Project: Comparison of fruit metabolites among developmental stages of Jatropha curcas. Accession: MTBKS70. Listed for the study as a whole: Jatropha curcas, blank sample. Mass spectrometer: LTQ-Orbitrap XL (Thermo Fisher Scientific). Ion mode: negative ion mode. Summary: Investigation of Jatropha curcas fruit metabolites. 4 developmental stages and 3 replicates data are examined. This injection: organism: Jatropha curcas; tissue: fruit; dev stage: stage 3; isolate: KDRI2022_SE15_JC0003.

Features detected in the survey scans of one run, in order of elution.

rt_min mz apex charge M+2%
43.04 475.245 1.7e5 1 33
43.04 277.216 1.0e5 - -
43.04 439.269 8.2e4 - -
43.07 529.300 4.6e5 1 -
43.07 291.232 8.7e4 - -
43.07 661.234 7.3e4 - -
43.28 199.071 7.5e4 - -
43.28 577.334 7.0e4 - -
43.37 864.429 6.7e4 - -
43.39 119.035 5.3e5 - -
43.42 561.326 3.9e5 1 -
43.45 291.196 2.5e5 1 -
43.60 199.067 7.0e4 - -
43.72 1321.646 2.1e5 - -
43.72 1451.794 6.7e4 - -
43.75 277.216 8.4e4 - -
43.75 788.377 6.9e4 1 -
43.78 485.274 1.2e5 1 -
43.78 130.992 6.6e4 - -
43.87 504.308 4.3e5 1 -
43.90 1449.789 2.8e5 - -
43.93 199.069 7.2e4 - -
43.95 750.535 6.2e5 - -
43.95 295.227 3.2e5 1 -
43.95 544.964 8.6e4 - -
43.98 425.256 7.8e4 - -
43.98 480.969 6.9e4 - -
44.01 595.287 2.9e5 1 -
44.04 164.950 3.8e5 - -
44.07 561.326 1.0e5 - -
44.13 745.500 2.5e5 - -
44.19 452.277 6.8e5 1 -
44.25 311.222 1.7e5 - -
44.31 829.317 6.8e4 - -
44.37 199.070 8.1e4 - -
44.40 375.292 1.1e5 - -
44.40 478.292 9.4e4 - -
44.40 992.684 7.0e4 - -
44.48 746.503 1.2e5 - -
44.54 577.556 6.7e4 - -
44.66 740.530 6.6e4 - -
44.78 436.254 1.1e5 - -
44.81 152.996 8.3e4 - -
44.84 776.550 2.6e5 - -
44.84 410.238 2.4e5 - -
44.84 577.369 6.8e4 - -
44.87 758.344 1.7e5 1 -
44.87 209.055 9.8e4 - -
44.87 485.310 8.6e4 - -
44.90 435.250 4.2e5 - -
44.93 751.538 1.7e5 - -
44.96 483.271 4.0e5 1 -
45.02 868.435 2.4e5 1 -
45.02 487.290 1.6e5 1 -
45.02 744.392 1.0e5 - -
45.07 738.292 3.6e5 1 62
45.07 505.300 1.1e5 - -
45.10 504.308 3.1e5 1 -
45.10 554.300 2.9e5 - -
45.10 1083.659 2.3e5 1 23
45.10 1268.863 8.9e4 1 -
45.10 632.316 7.5e4 1 -
45.10 1394.655 7.0e4 - -
45.13 928.565 9.6e4 - -
45.16 867.432 5.1e5 - -
45.16 504.290 8.6e4 - -
45.16 199.071 7.4e4 - -
45.19 581.319 1.0e5 - -
45.19 555.303 1.0e5 - -
45.22 556.297 9.2e4 - -
45.28 339.199 6.6e4 - -
45.31 579.282 2.9e5 1 -
45.40 867.290 7.9e4 - -
45.43 775.547 6.2e5 - -
45.43 478.292 7.4e4 - -
45.63 537.326 1.0e5 - -
45.66 487.289 1.8e5 1 -
45.66 790.393 7.6e4 - -
45.72 1095.472 1.0e5 1 -
45.72 907.725 9.4e4 1 -
45.72 721.490 8.1e4 - -
45.75 777.554 7.3e4 - -
45.78 297.152 1.3e5 - -
45.78 595.287 9.3e4 1 -
45.87 719.191 1.9e5 - -
45.93 1135.654 1.3e5 - -
45.93 384.078 1.1e5 - -
45.93 264.967 6.7e4 - -
45.96 1323.647 7.1e4 - -
46.02 191.056 2.3e5 - -
46.05 723.551 8.4e4 - -
46.14 577.450 6.9e4 - -
46.16 293.211 1.2e5 - -
46.19 323.171 2.5e5 - -
46.19 277.165 1.7e5 - -
46.19 497.134 1.2e5 - -
46.19 499.131 1.0e5 - -
46.19 199.070 7.4e4 - -
46.19 626.274 6.8e4 - -
46.22 705.569 9.4e4 - -
